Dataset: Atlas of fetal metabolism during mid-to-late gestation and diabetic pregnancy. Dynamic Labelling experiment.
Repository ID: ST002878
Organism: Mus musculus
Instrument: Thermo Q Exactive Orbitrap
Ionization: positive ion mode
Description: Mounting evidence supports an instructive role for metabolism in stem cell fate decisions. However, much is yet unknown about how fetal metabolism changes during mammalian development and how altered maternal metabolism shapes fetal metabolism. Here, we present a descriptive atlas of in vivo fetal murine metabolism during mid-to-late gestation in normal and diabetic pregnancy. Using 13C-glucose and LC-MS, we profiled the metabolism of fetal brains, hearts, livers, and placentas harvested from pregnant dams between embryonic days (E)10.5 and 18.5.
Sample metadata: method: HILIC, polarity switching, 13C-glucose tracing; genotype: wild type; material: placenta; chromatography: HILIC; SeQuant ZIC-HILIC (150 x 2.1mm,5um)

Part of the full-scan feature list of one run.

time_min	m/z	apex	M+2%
22.11	112.0756	7.4e3	-
22.11	242.1571	6.6e3	-
22.11	121.0267	4.5e3	-
22.11	174.1119	4.3e3	-
22.11	76.0761	3.6e3	-
22.11	594.8041	3.4e3	-
22.16	121.0187	3.5e4	-
22.16	143.1062	1.0e4	-
22.16	585.9882	5.2e3	-
22.16	96.0446	4.5e3	-
22.16	160.9664	4.3e3	-
22.16	244.9444	3.8e3	-
22.16	195.1377	3.1e3	-
22.16	97.0078	3.1e3	-
22.22	136.0614	3.2e4	-
22.22	165.0082	6.4e3	-
22.22	421.1713	3.3e3	-
22.22	110.0965	3.2e3	-
22.22	256.1646	2.9e3	-
22.22	238.9342	2.6e3	-
22.22	571.9496	2.5e3	-
22.22	298.9137	2.5e3	-
22.27	278.9142	4.9e3	-
22.27	140.0814	3.5e3	-
22.27	150.0771	3.1e3	-
22.27	118.0498	2.7e3	-
22.27	223.1681	2.6e3	-
22.33	219.9822	1.7e4	-
22.33	139.0290	1.6e4	-
22.33	188.0239	8.7e3	-
22.33	297.9246	6.1e3	-
22.33	294.0551	3.9e3	-
22.33	322.9037	3.9e3	-
22.33	340.9143	3.3e3	-
22.33	231.1334	2.8e3	-
22.33	170.0808	2.7e3	-
22.33	136.1117	2.6e3	-
22.38	196.9664	2.9e4	-
22.38	278.9270	9.2e3	-
22.38	217.0057	4.1e3	-
